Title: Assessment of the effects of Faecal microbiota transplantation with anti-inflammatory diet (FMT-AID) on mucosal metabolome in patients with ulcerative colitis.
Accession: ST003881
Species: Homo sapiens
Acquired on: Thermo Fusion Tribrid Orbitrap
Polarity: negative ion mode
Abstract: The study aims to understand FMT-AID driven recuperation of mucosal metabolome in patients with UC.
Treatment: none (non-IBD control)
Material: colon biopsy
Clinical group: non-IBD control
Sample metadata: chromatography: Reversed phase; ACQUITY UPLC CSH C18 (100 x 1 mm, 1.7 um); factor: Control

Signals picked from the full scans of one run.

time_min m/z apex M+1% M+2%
4.36 249.0494 1.1e4 - -
4.36 309.0049 1.0e4 - -
4.36 396.1890 1.0e4 - -
4.39 214.0486 1.3e5 - -
4.39 213.1245 5.0e4 - -
4.39 389.1681 4.2e4 - -
4.39 220.0072 3.9e4 - -
4.39 318.0100 2.4e4 - -
4.39 542.0609 2.3e4 43 -
4.39 395.1571 1.8e4 - -
4.39 438.1521 1.8e4 - -
4.39 278.0522 1.7e4 - -
4.39 245.1338 1.6e4 - -
4.39 496.0553 1.4e4 - -
4.39 447.2098 1.2e4 - -
4.39 415.2313 1.2e4 - -
4.39 159.0298 1.1e4 - -
4.39 432.2102 1.1e4 - -
4.39 423.9879 9.0e3 - -
4.42 354.9998 7.9e4 14 -
4.42 426.0690 7.3e4 37 -
4.42 190.0179 6.5e4 - -
4.42 270.1461 4.9e4 - -
4.42 623.2434 3.5e4 - -
4.42 476.0934 3.2e4 - -
4.42 655.1137 2.4e4 - -
4.42 112.0402 1.8e4 - -
4.42 414.1997 1.5e4 - -
4.42 305.0182 1.2e4 - -
4.42 428.2153 1.2e4 - -
4.42 383.2415 1.2e4 - -
4.42 173.0455 1.0e4 - -
4.42 237.9166 9.1e3 - -
4.42 184.9930 9.1e3 - -
4.45 374.1570 1.1e5 18 -
4.45 296.1002 1.0e5 12 -
4.45 639.1187 7.3e4 - -
4.45 445.5801 7.0e4 - -
4.45 300.1818 4.7e4 - -
4.45 609.1081 3.5e4 - -
4.45 399.1516 2.8e4 - -
4.45 355.1989 2.7e4 - -
4.45 342.1058 2.7e4 - -
4.45 404.9822 2.3e4 - -
4.45 359.0959 2.3e4 - -
4.45 656.3266 2.1e4 - -
4.45 497.1019 2.0e4 - -
4.45 488.2365 2.0e4 - -
4.45 418.1946 1.9e4 - -
4.45 446.0815 1.8e4 - -
4.45 561.1688 1.8e4 - -
4.45 385.1731 1.7e4 - -
4.45 422.9874 1.7e4 - -
4.45 445.2053 1.6e4 - -
4.45 499.2523 1.6e4 - -
4.45 409.1368 1.3e4 - -
4.45 502.2521 1.2e4 - -
4.45 85.0293 9.2e3 - -
4.45 317.0449 8.8e3 - -
4.48 422.0262 6.0e4 - -
4.48 358.1735 3.1e4 - -
4.48 374.1258 3.1e4 - -
4.48 382.1258 3.1e4 - -
4.48 285.1070 3.0e4 - -
4.48 666.2744 2.9e4 - -
4.48 406.1293 1.9e4 - -
4.48 479.1898 1.7e4 - -
4.48 378.1343 1.5e4 - -
4.48 376.9818 1.2e4 - -
4.48 332.1829 1.2e4 - -
4.48 487.2158 1.0e4 - -
4.48 667.0925 1.0e4 - -
4.51 366.1308 1.1e5 - -
4.51 405.0360 6.5e4 - -
4.51 316.1880 5.1e4 - -
4.51 882.8696 5.0e4 - -
4.51 855.8507 4.8e4 - -
4.51 265.0832 4.5e4 - -
4.51 328.1516 4.0e4 - -
4.51 365.1468 2.9e4 - -
4.51 395.0072 2.4e4 - -
4.51 327.0948 1.7e4 - -
4.51 312.1180 1.3e4 - -
4.51 126.9049 1.3e4 - -
4.51 447.1736 1.2e4 - -
4.51 425.1675 1.1e4 - -
4.51 515.2474 1.0e4 - -
4.54 346.1622 9.9e4 15 -
4.54 470.2259 3.7e4 - -
4.54 417.1992 3.0e4 - -
4.54 462.2208 3.0e4 - -
4.54 317.1257 2.7e4 - -
4.54 300.1567 2.1e4 - -
4.54 165.0418 1.7e4 - -
4.54 400.2568 1.5e4 - -
4.54 651.0975 1.2e4 - -
4.57 287.0887 1.2e5 11 -
4.57 288.1567 1.0e5 11 -
4.57 304.0788 4.2e4 - -
4.57 91.0130 4.0e4 - -
4.57 277.0599 3.8e4 - -
4.57 241.0831 3.2e4 - -
4.57 247.1123 3.1e4 - -
4.57 246.0984 2.8e4 - -
4.57 302.1182 2.8e4 - -
4.57 308.1254 2.2e4 - -
4.57 167.0349 1.5e4 - -
4.57 281.1120 1.1e4 - -
4.57 142.9248 9.7e3 - -
4.60 259.1301 9.9e4 - -
4.60 301.1519 8.6e4 - -
4.60 626.2432 4.6e4 - -
4.60 502.2269 4.5e4 - -
4.60 284.1618 3.1e4 - -
4.60 414.2724 3.0e4 - -
4.60 219.0776 1.7e4 - -
4.60 205.9359 1.3e4 - -
4.60 154.9749 1.3e4 - -
4.60 212.9975 1.1e4 - -
4.63 236.0929 7.6e4 15 -
4.63 394.1121 6.8e4 15 -
4.63 415.1949 5.4e4 - -
4.63 327.1676 4.4e4 - -
4.63 90.9935 3.9e4 - -
4.63 396.1413 3.4e4 - -
4.63 423.2364 3.0e4 - -
4.63 473.2255 2.2e4 - -
4.63 241.8826 1.8e4 - -
4.63 389.2044 1.8e4 - -
4.63 462.0996 1.1e4 - -
4.63 423.1524 1.1e4 - -
4.63 440.2882 1.0e4 - -
4.66 258.1461 1.2e5 12 -
4.66 330.1672 6.6e4 - -
4.66 299.0635 3.4e4 - -
4.66 595.1425 3.3e4 - -
4.66 489.2317 2.8e4 - -
4.66 338.1360 2.7e4 - -
4.66 401.2043 1.8e4 - -
4.66 271.0760 1.6e4 - -
4.66 421.1732 1.5e4 - -
4.66 278.1036 1.4e4 - -
4.66 261.8511 1.3e4 - -
4.66 389.1204 1.3e4 - -
4.66 426.0505 1.1e4 - -
4.66 362.1013 1.1e4 - -
4.66 489.5716 9.3e3 - -
4.66 116.9308 9.3e3 - -
4.66 379.1625 9.2e3 - -
4.69 276.1454 6.8e4 - -
4.69 270.1461 4.9e4 - -
4.69 447.1922 4.7e4 - -
4.69 269.1121 3.9e4 - -
4.69 403.1836 2.9e4 - -
4.69 526.2157 2.7e4 - -
4.69 357.1782 2.6e4 - -
4.69 444.2102 2.4e4 - -
4.69 559.2374 2.2e4 - -
4.69 611.1367 2.0e4 - -
4.69 467.2262 1.9e4 - -
4.69 143.0712 1.6e4 - -
4.69 779.3009 1.5e4 - -
4.69 433.1943 1.5e4 - -
4.69 423.0018 1.5e4 - -
4.69 346.0472 1.4e4 - -
4.69 412.2568 1.1e4 - -
4.69 388.1839 8.9e3 - -
4.69 208.9346 8.9e3 - -
4.72 314.1724 8.2e4 - -
4.72 318.1672 6.2e4 - -
4.72 342.1672 4.5e4 - -
4.72 225.0881 3.2e4 - -
4.72 290.1149 2.8e4 - -
4.72 360.1237 2.7e4 - -
4.72 357.2146 2.5e4 - -
4.72 432.2102 1.9e4 - -
4.72 226.0698 1.7e4 - -
4.72 317.0670 1.6e4 - -
4.72 186.0771 1.5e4 - -
4.72 437.1680 1.5e4 - -
4.72 410.1556 1.5e4 - -
4.72 284.9913 1.3e4 - -
4.72 272.0866 1.2e4 - -
4.72 237.9304 1.0e4 - -
4.75 152.0352 1.1e5 - -
4.75 255.0964 9.3e4 - -
4.75 449.5882 5.2e4 31 -
4.75 302.1723 5.2e4 - -
4.75 315.1676 4.1e4 - -
4.75 227.1402 3.4e4 - -
4.75 443.1786 2.9e4 - -
4.75 547.1896 2.7e4 - -
4.75 249.0630 2.7e4 - -
4.75 488.1776 2.2e4 - -
4.75 332.0314 2.1e4 - -
4.75 502.2158 1.7e4 - -
4.75 461.1896 1.7e4 - -
4.75 376.0665 1.6e4 - -
4.75 323.0838 1.6e4 - -
4.75 322.1410 1.4e4 - -
4.75 382.1596 1.4e4 - -
4.75 296.1141 1.4e4 - -
4.75 543.2423 1.2e4 - -
4.75 287.0342 1.2e4 - -
4.75 226.9661 9.4e3 - -
4.75 676.0928 9.0e3 - -
4.78 279.1352 9.3e4 16 -
4.78 287.1727 4.9e4 - -
4.78 754.3020 4.2e4 - -
4.78 329.1833 4.1e4 - -
4.78 359.1938 3.6e4 - -
4.78 398.2047 2.9e4 - -
4.78 353.1469 2.0e4 - -
4.78 424.1365 1.6e4 - -
4.78 299.1226 1.6e4 - -
4.78 185.0432 1.3e4 - -
4.78 489.1838 1.2e4 - -
4.78 347.1228 1.1e4 - -
4.81 380.1466 6.2e4 - -
4.81 235.1089 5.9e4 - -
4.81 272.1618 4.1e4 - -
4.81 331.1413 4.1e4 - -
4.81 580.2377 4.0e4 - -
4.81 156.0665 2.7e4 - -
4.81 286.1774 2.6e4 - -
4.81 431.1786 2.6e4 - -
4.81 89.0150 1.8e4 - -
4.81 179.9362 1.3e4 - -
4.84 328.1516 8.0e4 - -
4.84 343.1625 7.1e4 - -
4.84 403.1448 6.7e4 - -
4.84 332.1829 6.0e4 - -
4.84 374.1571 5.8e4 - -
4.84 493.2055 4.1e4 - -
4.84 334.1410 3.5e4 - -
4.84 289.0808 3.3e4 - -
4.84 344.1830 3.1e4 - -
4.84 569.2511 3.0e4 - -
4.84 257.9138 2.3e4 - -
4.84 444.2467 2.3e4 - -
4.84 516.2318 2.2e4 - -
4.84 502.2523 1.5e4 - -
4.84 235.0725 1.2e4 - -
4.84 245.0967 1.1e4 - -
4.87 374.1394 5.9e4 - -
4.87 304.1516 4.5e4 - -
4.87 281.1120 4.3e4 - -
4.87 153.0192 4.2e4 - -
4.87 300.1818 2.8e4 - -
4.87 300.1567 2.6e4 - -
4.87 648.2376 2.5e4 - -
4.87 225.8974 2.1e4 - -
4.87 601.1418 1.6e4 - -
4.87 447.2098 1.5e4 - -
4.87 536.2114 1.4e4 - -
4.87 435.2364 1.4e4 - -
4.87 426.5610 1.2e4 - -
4.87 359.0554 9.3e3 - -
4.90 227.1038 7.0e4 - -
4.90 404.0155 4.3e4 - -
4.90 90.9939 3.9e4 - -
4.90 387.0254 3.7e4 - -
4.90 267.0964 3.5e4 - -
4.90 392.1465 3.1e4 - -
4.90 457.5857 2.6e4 - -
4.90 518.2108 2.3e4 - -
4.90 391.1624 2.0e4 - -
4.90 454.2311 1.3e4 - -
4.90 516.2678 1.1e4 - -
4.90 503.2473 9.5e3 - -
4.93 360.1778 1.2e5 16 -
4.93 302.1359 1.1e5 12 28
4.93 318.0288 1.1e5 - -
4.93 254.0802 7.2e4 - -
4.93 318.1097 6.2e4 - -
4.93 277.1195 5.8e4 - -
4.93 438.0747 4.0e4 32 -
4.93 88.0402 3.8e4 - -
4.93 464.2505 3.4e4 - -
4.93 385.1731 3.0e4 - -
4.93 372.1891 2.7e4 - -
4.93 348.0615 2.5e4 - -
4.93 354.0784 2.4e4 - -
4.93 207.0875 2.4e4 - -
4.93 506.2011 2.4e4 - -
4.93 317.0205 2.0e4 - -
4.93 303.0811 2.0e4 - -
4.93 256.0773 1.9e4 - -
4.93 284.1254 1.9e4 - -
4.93 481.2410 1.6e4 - -
4.93 324.1179 1.5e4 - -
4.93 364.1509 1.4e4 - -
4.93 490.2157 1.2e4 - -
4.93 352.1041 1.1e4 - -
4.93 101.9407 1.1e4 - -
4.93 352.8538 9.7e3 - -
4.96 359.1574 8.4e4 19 -
4.96 449.1793 4.2e4 - -
4.96 91.0132 3.8e4 - -
4.96 91.0016 3.5e4 - -
4.96 564.2063 2.1e4 - -
4.96 503.1998 1.7e4 - -
4.96 357.2510 1.6e4 - -
4.96 389.1680 1.6e4 - -
4.96 545.2579 1.5e4 - -
4.96 361.1733 1.3e4 - -
4.96 355.1990 1.2e4 - -
4.96 412.2207 1.2e4 - -
4.96 306.9378 1.1e4 - -
4.96 155.0349 1.0e4 - -
4.99 417.1241 9.9e4 21 -
4.99 342.1672 8.9e4 - -
4.99 440.2628 3.7e4 - -
4.99 473.2367 3.1e4 - -
4.99 275.0886 2.4e4 - -
4.99 459.2211 2.0e4 - -
4.99 375.1887 2.0e4 - -
4.99 219.0776 1.8e4 - -
4.99 344.0556 1.2e4 - -
4.99 469.2419 1.2e4 - -
4.99 504.2314 1.2e4 - -
4.99 298.1775 1.1e4 - -
4.99 389.2044 1.0e4 - -
4.99 358.0493 9.8e3 - -
4.99 628.0566 9.1e3 - -
5.02 332.1465 9.6e4 15 -
5.02 366.1308 3.8e4 - -
5.02 358.1985 3.8e4 - -
5.02 312.1179 3.7e4 - -
5.02 486.2572 3.1e4 - -
5.02 416.1790 2.2e4 - -
5.02 246.9681 1.9e4 - -
5.02 307.1261 1.9e4 - -
5.02 280.1073 1.4e4 - -
5.02 327.1674 1.2e4 - -
5.02 415.1837 9.7e3 - -
5.05 239.9031 9.1e4 - -
5.05 301.1519 3.2e4 - -
5.05 314.1724 3.0e4 - -
5.05 310.1159 2.9e4 - -
5.05 336.1204 2.8e4 - -
5.05 146.9232 2.6e4 - -
5.05 479.1897 2.0e4 - -
5.05 513.2681 1.9e4 - -
5.05 184.0615 1.7e4 - -
5.05 562.1195 1.6e4 - -
5.05 456.2104 1.2e4 - -
5.05 354.1295 1.1e4 - -
5.05 154.0509 1.1e4 - -
5.05 209.9269 1.0e4 - -
5.05 205.9328 9.2e3 - -
5.05 385.8737 8.8e3 - -
5.07 229.1558 6.1e4 - -
5.07 457.2307 4.3e4 - -
5.07 331.1625 3.8e4 - -
5.07 549.0879 3.1e4 - -
5.07 228.1436 3.0e4 - -
5.07 314.1361 2.8e4 - -
5.07 430.2310 2.0e4 - -
5.07 456.2467 1.9e4 - -
5.07 445.2054 1.9e4 - -
5.07 399.2250 1.8e4 - -
5.07 475.2050 1.4e4 - -
5.07 270.1462 1.3e4 - -
5.07 429.2105 1.2e4 - -
5.07 275.9188 1.2e4 - -
5.07 233.9469 1.1e4 - -
5.07 286.9700 1.0e4 - -
5.10 274.1411 8.2e4 - -
5.10 727.4002 5.9e4 34 -
5.10 330.1673 5.7e4 16 -
5.10 388.1841 4.5e4 - -
5.10 371.1938 4.4e4 - -
5.10 344.1829 3.3e4 - -
5.10 413.2044 2.4e4 - -
5.10 443.2150 2.2e4 - -
5.10 311.1073 1.9e4 - -
5.10 421.1731 1.7e4 - -
5.10 399.1887 1.6e4 - -
5.10 289.8856 1.4e4 - -
5.10 243.9471 1.1e4 - -
5.10 309.1128 9.6e3 - -
5.10 197.9024 9.4e3 - -
5.13 258.1461 3.9e4 - -
5.13 499.2525 3.1e4 - -
5.13 588.1102 3.0e4 - -
5.13 335.1363 2.8e4 - -
5.13 406.1622 2.6e4 - -
5.13 374.1572 1.7e4 - -
5.13 531.2422 1.6e4 - -
5.13 408.1416 1.5e4 - -
5.13 275.8799 1.4e4 - -
5.13 174.0020 1.2e4 - -
5.13 459.2101 1.1e4 - -
5.13 272.9674 1.1e4 - -
5.13 102.9333 9.8e3 - -
5.16 285.9087 8.7e4 - -
5.16 273.1094 5.3e4 - -
5.16 543.2787 4.1e4 - -
5.16 303.9137 3.1e4 - -
